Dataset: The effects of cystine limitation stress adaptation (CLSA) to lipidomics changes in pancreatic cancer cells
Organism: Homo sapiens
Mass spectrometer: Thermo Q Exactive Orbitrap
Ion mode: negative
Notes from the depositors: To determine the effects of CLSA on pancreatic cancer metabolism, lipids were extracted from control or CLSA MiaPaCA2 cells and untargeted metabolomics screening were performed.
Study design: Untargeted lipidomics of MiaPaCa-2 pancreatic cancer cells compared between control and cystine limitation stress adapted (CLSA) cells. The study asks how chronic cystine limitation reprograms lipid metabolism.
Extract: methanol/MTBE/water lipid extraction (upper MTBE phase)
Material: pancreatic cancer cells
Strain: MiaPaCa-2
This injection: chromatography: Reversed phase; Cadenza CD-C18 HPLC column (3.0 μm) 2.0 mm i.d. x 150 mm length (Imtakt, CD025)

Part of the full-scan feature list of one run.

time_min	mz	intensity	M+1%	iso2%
0.39	181.9480	5.4e4	-	-
0.44	444.9734	5.8e4	-	-
0.46	531.2447	6.0e4	-	-
0.46	166.0518	4.9e4	-	-
0.46	150.0569	4.9e4	-	-
0.50	274.1378	4.8e4	-	-
0.61	144.9245	2.1e5	-	-
0.64	304.1122	4.8e4	-	-
0.78	579.3036	5.2e4	-	-
0.81	311.2231	5.0e4	-	-
0.86	563.2725	5.6e4	-	-
0.86	195.0670	5.1e4	-	-
0.89	371.1717	6.6e4	-	-
0.89	487.2189	5.5e4	-	-
0.89	437.0235	5.2e4	-	-
0.89	319.0028	5.0e4	-	-
0.94	349.0132	4.9e4	-	-
0.96	447.1502	5.0e4	-	-
0.96	391.0017	4.8e4	-	-
1.00	589.2517	5.7e4	-	-
1.00	274.1378	4.8e4	-	-
1.03	146.9623	4.8e4	-	-
1.09	144.9244	5.5e5	-	-
1.14	211.0618	5.3e4	-	-
1.14	181.9481	4.9e4	-	-
1.16	331.1768	6.8e4	-	-
1.16	297.9593	4.8e4	-	-
1.19	605.2450	4.8e4	-	-
1.23	366.1046	5.1e4	-	-
1.23	438.1623	4.9e4	-	-
1.32	473.1655	5.2e4	-	-
1.36	144.9244	6.0e5	-	-
1.36	434.1668	5.1e4	-	-
1.39	381.1773	5.4e4	-	-
1.39	570.2419	5.2e4	-	-
1.39	349.1873	5.0e4	-	-
1.39	555.2672	5.0e4	-	-
1.45	473.2032	5.5e4	-	-
1.45	178.8440	4.9e4	-	-
1.48	194.0830	5.4e4	-	-
1.48	362.1548	5.3e4	-	-
1.51	249.9784	2.1e5	-	-
1.51	241.9968	7.2e4	-	-
1.51	150.0028	6.9e4	-	-
1.51	254.9268	5.4e4	-	-
1.51	349.1147	5.2e4	-	-
1.55	545.2232	5.8e4	-	-
1.55	649.3105	5.5e4	-	-
1.58	306.1280	6.7e4	-	-
1.58	492.2097	5.5e4	-	-
1.58	259.9339	5.3e4	-	-
1.58	254.9394	5.2e4	-	-
1.58	379.1979	5.1e4	-	-
1.61	274.1015	7.6e4	-	-
1.61	216.0136	6.4e4	-	-
1.61	257.1762	6.3e4	-	-
1.61	561.2192	5.9e4	-	-
1.61	230.0287	5.3e4	-	-
1.61	365.1463	4.9e4	-	-
1.61	379.0611	4.8e4	-	-
1.64	480.2097	6.0e4	-	-
1.64	305.0234	5.6e4	-	-
1.64	287.0774	4.9e4	-	-
1.68	144.9244	5.7e5	-	-
1.68	159.9765	7.7e4	-	-
1.68	593.2825	5.9e4	-	-
1.79	429.1390	1.3e5	-	-
1.84	288.8587	6.0e5	-	-
1.84	312.0954	4.7e5	-	-
1.90	165.0790	4.8e5	-	-
1.90	422.8372	3.5e5	-	-
1.90	298.9434	3.2e5	-	-
1.90	167.0723	2.6e5	-	-
1.90	371.0965	1.6e5	-	-
1.90	257.9393	1.1e5	-	-
1.90	371.1339	7.3e4	-	-
1.90	346.1594	6.3e4	-	-
1.95	147.0674	5.0e5	-	-
1.95	261.1372	4.9e5	-	-
1.95	161.0829	4.2e5	-	-
1.95	227.0932	4.1e5	-	-
1.95	217.1087	3.8e5	-	-
1.95	197.0826	3.7e5	-	-
1.95	233.1035	2.7e5	-	-
1.95	329.1246	2.6e5	-	-
1.95	359.1717	2.6e5	-	-
1.95	203.0932	2.4e5	-	-
1.95	385.1121	1.9e5	-	-
1.95	241.0734	1.8e5	-	-
1.95	327.1454	1.7e5	-	-
1.95	431.1549	1.6e5	-	-
1.95	216.9377	1.6e5	-	-
1.95	253.1085	1.5e5	-	-
1.95	269.1032	1.3e5	-	-
1.95	443.1546	1.3e5	-	-
1.95	487.1805	1.2e5	-	-
1.95	357.1177	1.2e5	-	-
2.01	157.0879	5.4e5	-	-
2.01	179.0722	4.3e5	-	-
2.01	207.1033	4.0e5	-	-
2.01	203.1297	3.8e5	-	-
2.01	303.1454	3.7e5	-	-
2.01	242.1767	3.7e5	-	-
2.01	193.0877	3.6e5	-	-
2.01	231.1243	3.6e5	-	-
2.01	197.1554	3.3e5	-	-
2.01	463.1619	3.2e5	-	-
2.01	169.0879	3.1e5	-	-
2.01	305.1609	2.9e5	-	-
2.01	285.1347	2.7e5	-	-
2.01	291.1452	2.6e5	-	-
2.01	189.0777	2.6e5	-	-
2.01	343.1771	2.4e5	-	-
2.01	329.1611	2.3e5	-	-
2.01	205.1087	2.2e5	-	-
2.01	148.9506	2.2e5	-	-
2.01	373.1877	1.9e5	-	-
2.01	238.0726	1.9e5	-	-
2.01	293.0801	1.7e5	-	-
2.01	313.1297	1.6e5	-	-
2.01	151.0410	1.5e5	-	-
2.01	371.1714	1.3e5	-	-
2.01	361.1874	1.3e5	-	-
2.01	385.1494	1.3e5	-	-
2.01	295.0958	1.2e5	-	-
2.01	309.1116	1.2e5	-	-
2.01	319.1767	1.2e5	-	-
2.01	183.1034	1.1e5	-	-
2.01	417.2137	1.1e5	-	-
2.01	409.1638	1.1e5	-	-
2.01	298.1301	1.0e5	-	-
2.01	323.1271	6.5e4	-	-
2.06	289.1659	5.9e5	-	-
2.06	201.1140	5.6e5	-	-
2.06	303.1929	5.5e5	-	-
2.06	245.1397	5.4e5	-	-
2.06	431.1717	4.8e5	-	-
2.06	447.1353	4.6e5	-	-
2.06	257.1399	4.4e5	-	-
2.06	271.1553	4.2e5	-	-
2.06	491.1929	3.9e5	-	-
2.06	215.1294	3.9e5	-	-
2.06	313.1661	3.6e5	-	-
2.06	185.1190	3.5e5	-	-
2.06	247.1190	3.4e5	-	-
2.06	275.1502	3.3e5	-	-
2.06	255.1242	3.1e5	-	-
2.06	255.1606	3.0e5	-	-
2.06	152.0363	2.7e5	-	-
2.06	307.0958	2.7e5	-	-
2.06	155.0724	2.6e5	-	-
2.06	287.1503	2.4e5	-	-
2.06	347.1716	2.3e5	-	-
2.06	327.1817	2.2e5	-	-
2.06	311.1505	2.0e5	-	-
2.06	351.1218	1.9e5	-	-
2.06	303.1817	1.8e5	-	-
2.06	150.0028	1.8e5	-	-
2.06	387.2030	1.7e5	-	-
2.06	365.1378	1.7e5	-	-
2.06	259.1552	1.5e5	-	-
2.06	281.1397	1.5e5	-	-
2.06	281.1165	1.3e5	-	-
2.06	401.2189	9.1e4	-	-
2.06	345.1924	9.1e4	-	-
2.06	305.1973	8.9e4	-	-
2.06	445.2451	7.4e4	-	-
2.06	425.2166	6.9e4	-	-
2.06	353.1199	6.8e4	-	-
2.06	141.0931	6.3e4	-	-
2.06	297.1347	6.3e4	-	-
2.06	190.0154	6.1e4	-	-
2.06	165.0565	5.5e4	-	-
2.06	449.2402	5.4e4	-	-
2.12	227.1295	5.6e5	-	-
2.12	162.8400	5.6e5	-	-
2.12	229.1449	4.9e5	-	-
2.12	299.1505	3.4e5	-	-
2.12	269.1759	3.3e5	-	-
2.12	199.1347	3.1e5	-	-
2.12	301.1661	2.6e5	-	-
2.12	217.1450	2.3e5	-	-
2.12	289.1215	2.2e5	-	-
2.12	323.0907	2.1e5	-	-
2.12	283.1554	2.0e5	-	-
2.12	285.1709	2.0e5	-	-
2.12	315.1818	2.0e5	-	-
2.12	223.1345	1.9e5	-	-
2.12	219.1032	1.8e5	-	-
2.12	409.1484	1.4e5	-	-
2.12	421.1434	1.3e5	-	-
2.12	347.2084	7.1e4	-	-
2.12	367.1172	7.0e4	-	-
2.12	311.0908	6.9e4	-	-
2.12	403.2344	6.4e4	-	-
2.12	277.1650	6.1e4	-	-
2.17	374.2454	6.0e5	-	-
2.17	437.2414	5.8e5	-	-
2.17	209.1553	4.5e5	-	-
2.17	274.0005	4.4e5	-	-
2.17	283.1917	4.0e5	-	-
2.17	323.1507	3.7e5	-	-
2.17	231.1606	1.9e5	-	-
2.17	333.1925	1.7e5	-	-
2.17	285.2074	1.6e5	-	-
2.17	355.2131	1.1e5	-	-
2.17	357.1925	1.0e5	-	-
2.17	427.1748	1.0e5	-	-
2.17	317.1974	9.9e4	-	-
2.17	313.2026	7.3e4	-	-
2.17	325.2025	5.8e4	-	-
2.23	355.1767	3.9e5	-	-
2.23	329.1528	2.2e5	-	-
2.23	423.1646	1.7e5	-	-
2.23	475.1980	1.5e5	-	-
2.23	343.2133	1.3e5	-	-
2.23	381.1330	1.3e5	-	-
2.23	339.1820	1.2e5	-	-
2.23	373.2239	1.2e5	-	-
2.23	483.2006	9.8e4	-	-
2.23	341.1976	9.7e4	-	-
2.23	337.1065	9.5e4	-	-
2.23	295.1917	9.3e4	-	-
2.27	267.1603	6.0e5	-	-
2.27	276.1607	4.0e5	-	-
2.27	280.1557	3.7e5	-	-
2.27	144.9244	3.0e5	-	-
2.27	211.1346	2.5e5	-	-
2.27	407.1695	2.3e5	-	-
2.27	341.1611	2.0e5	-	-
2.27	195.1397	2.0e5	-	-
2.27	325.1662	1.9e5	-	-
2.27	227.1659	1.6e5	-	-
2.27	279.1604	1.4e5	-	-
2.27	297.2076	1.3e5	-	-
2.27	357.2288	1.0e5	-	-
2.27	387.0268	8.8e4	-	-
2.27	439.1591	7.8e4	-	-
2.27	210.0778	4.8e4	-	-
2.32	201.1504	4.2e5	-	-
2.32	235.1708	1.2e5	-	-
2.32	273.0919	1.1e5	-	-
2.32	260.1221	7.5e4	-	-
2.38	499.1718	5.0e5	32	-
2.38	419.2306	2.7e5	-	-
2.38	311.2232	2.4e5	-	-
2.38	297.1710	1.8e5	-	-
2.38	497.3486	1.5e5	-	-
2.38	621.3635	1.4e5	-	-
2.38	220.9686	1.2e5	-	-
2.38	311.1867	1.1e5	-	-
2.38	531.2402	1.0e5	-	-
2.38	408.1523	1.0e5	-	-
2.38	245.1762	9.7e4	-	-
2.38	223.0205	9.3e4	-	-
2.43	213.1503	3.8e5	-	-
2.43	299.1868	3.6e5	-	-
2.43	255.1969	3.6e5	-	-
2.43	243.1604	3.4e5	-	-
2.43	241.1814	2.7e5	-	-
2.43	243.1968	2.5e5	-	-
2.43	313.2389	2.0e5	-	-
2.43	380.1932	1.7e5	-	-
2.43	239.0679	1.7e5	-	-
2.43	452.1773	1.7e5	-	-
2.43	301.2025	1.3e5	-	-
2.43	433.1410	1.3e5	-	-
2.43	301.0933	1.1e5	-	-
2.43	341.2340	1.0e5	-	-
2.43	443.1928	7.6e4	-	-
2.43	306.1280	6.5e4	-	-
2.48	396.2528	3.4e5	-	-
2.48	225.1502	2.4e5	-	-
2.48	379.1618	1.7e5	-	-
2.48	505.2294	1.3e5	-	-
2.48	321.1702	1.2e5	-	-
2.48	445.2086	1.2e5	-	-
2.48	163.0523	1.2e5	-	-
2.48	329.2337	1.1e5	-	-
2.48	375.1303	1.0e5	-	-
2.48	269.0642	1.0e5	-	-
2.48	327.2545	9.0e4	-	-
2.52	208.0986	2.1e5	-	-
2.52	335.2080	1.8e5	-	-
2.52	462.2844	1.4e5	-	-
2.52	325.2389	1.4e5	-	-
2.52	421.2089	1.3e5	-	-
2.52	178.9786	1.2e5	-	-
2.52	549.2554	1.2e5	-	-
2.52	476.8769	1.2e5	-	-
2.52	575.2722	1.1e5	-	-
2.52	308.9983	1.1e5	-	-
2.52	533.2237	1.0e5	-	-
2.52	533.2603	1.0e5	-	-
2.52	530.2710	9.9e4	-	-
2.52	547.2395	9.8e4	-	-
2.52	274.1015	9.2e4	-	-
2.52	375.2397	8.7e4	-	-
2.52	155.1088	5.5e4	-	-
2.52	384.2682	5.2e4	-	-
2.52	371.2446	4.8e4	-	-
2.55	204.9573	1.9e5	-	-
2.55	271.1917	1.9e5	-	-
2.55	230.9562	1.9e5	-	-
2.55	190.9293	1.6e5	-	-
2.55	449.2035	1.4e5	-	-
2.55	411.2872	1.2e5	-	-
2.55	415.1615	1.1e5	-	-
2.55	503.2504	1.1e5	-	-
2.55	521.2242	9.8e4	-	-
2.55	593.2829	9.5e4	-	-
2.55	389.2554	7.6e4	-	-
2.55	355.2496	5.2e4	-	-
2.55	248.0859	5.0e4	-	-
2.60	485.2219	3.8e5	33	-
2.60	433.1727	2.1e5	-	-
2.60	405.1774	1.9e5	-	-
2.60	421.1721	1.6e5	-	-
2.60	160.0706	1.4e5	-	-
2.60	239.1657	1.3e5	-	-
2.60	297.1534	1.1e5	-	-
2.60	277.1295	1.1e5	-	-
2.60	419.1564	1.1e5	-	-
2.60	431.2294	1.1e5	-	-
2.60	213.0388	1.0e5	-	-
2.60	337.0300	1.0e5	-	-
2.60	141.0567	9.8e4	-	-
2.60	595.2984	9.8e4	-	-
2.60	249.0982	9.3e4	-	-
2.60	465.2352	9.3e4	-	-
2.60	577.2878	8.8e4	-	-
2.60	331.1038	8.5e4	-	-
2.60	491.2503	5.6e4	-	-
2.60	394.5472	5.2e4	-	-
2.60	362.1546	5.1e4	-	-
2.60	299.2231	4.9e4	-	-
2.63	387.2184	2.0e5	-	-
2.63	157.1243	1.9e5	-	-
2.63	489.1978	1.3e5	-	-
2.63	535.2396	1.2e5	-	-
2.63	489.2348	1.2e5	-	-
2.63	341.0048	1.0e5	-	-
2.63	387.2395	1.0e5	-	-
2.63	465.1983	9.5e4	-	-
2.63	327.2181	9.0e4	-	-
2.63	351.1668	7.7e4	-	-
2.68	277.1447	3.2e5	-	-
2.68	333.1359	1.3e5	-	-
2.68	519.2447	1.1e5	-	-
2.68	287.2230	1.1e5	-	-
2.68	267.1968	1.0e5	-	-
2.68	264.9345	9.3e4	-	-
2.68	457.1711	7.7e4	-	-
2.68	605.2826	7.1e4	-	-
2.68	393.1917	6.6e4	-	-
2.68	309.2075	6.3e4	-	-
2.70	229.1813	2.9e5	-	-
2.70	257.1762	1.8e5	-	-
2.70	245.0669	1.3e5	-	-
2.70	393.1776	1.2e5	-	-
2.70	465.2531	1.1e5	-	-
2.70	247.1707	8.7e4	-	-
2.70	428.2086	8.4e4	42	-
2.70	473.2034	8.4e4	-	-
2.70	435.2246	8.0e4	-	-
2.75	159.9735	1.7e5	-	-
2.75	426.9643	1.4e5	-	-
2.75	405.2291	1.3e5	-	-
2.75	216.0964	8.6e4	-	-
2.75	565.2519	8.3e4	-	-
2.75	454.1938	8.0e4	-	-
2.75	297.9594	6.8e4	-	-
2.75	507.2451	6.5e4	-	-
2.75	174.0860	6.1e4	-	-
2.79	316.9654	2.7e5	-	-
2.79	171.1400	1.3e5	-	-
2.79	428.9614	1.1e5	-	-
2.79	283.0802	1.1e5	-	-
2.79	161.9705	8.9e4	-	-
2.79	274.1380	7.3e4	-	-
2.79	487.0213	5.9e4	-	-
2.79	241.9969	5.3e4	-	-
2.83	144.9244	6.0e5	-	-
2.83	315.2545	1.7e5	-	-
2.83	555.3041	1.6e5	-	-
2.83	159.9766	1.2e5	-	-
2.83	412.3188	7.6e4	-	-
2.83	364.1254	7.2e4	-	-
2.83	410.1676	6.8e4	-	-
2.83	191.0146	6.7e4	-	-
2.83	497.9468	6.6e4	-	-
2.83	611.2950	6.3e4	-	-
2.83	424.1467	5.6e4	-	-
2.83	607.2984	5.5e4	-	-
2.83	200.1017	5.3e4	-	-
2.83	216.0137	5.2e4	-	-
2.83	153.0567	4.8e4	-	-
2.87	357.2764	1.2e5	-	-
2.87	374.2667	7.7e4	-	-
2.87	380.1567	7.3e4	-	-
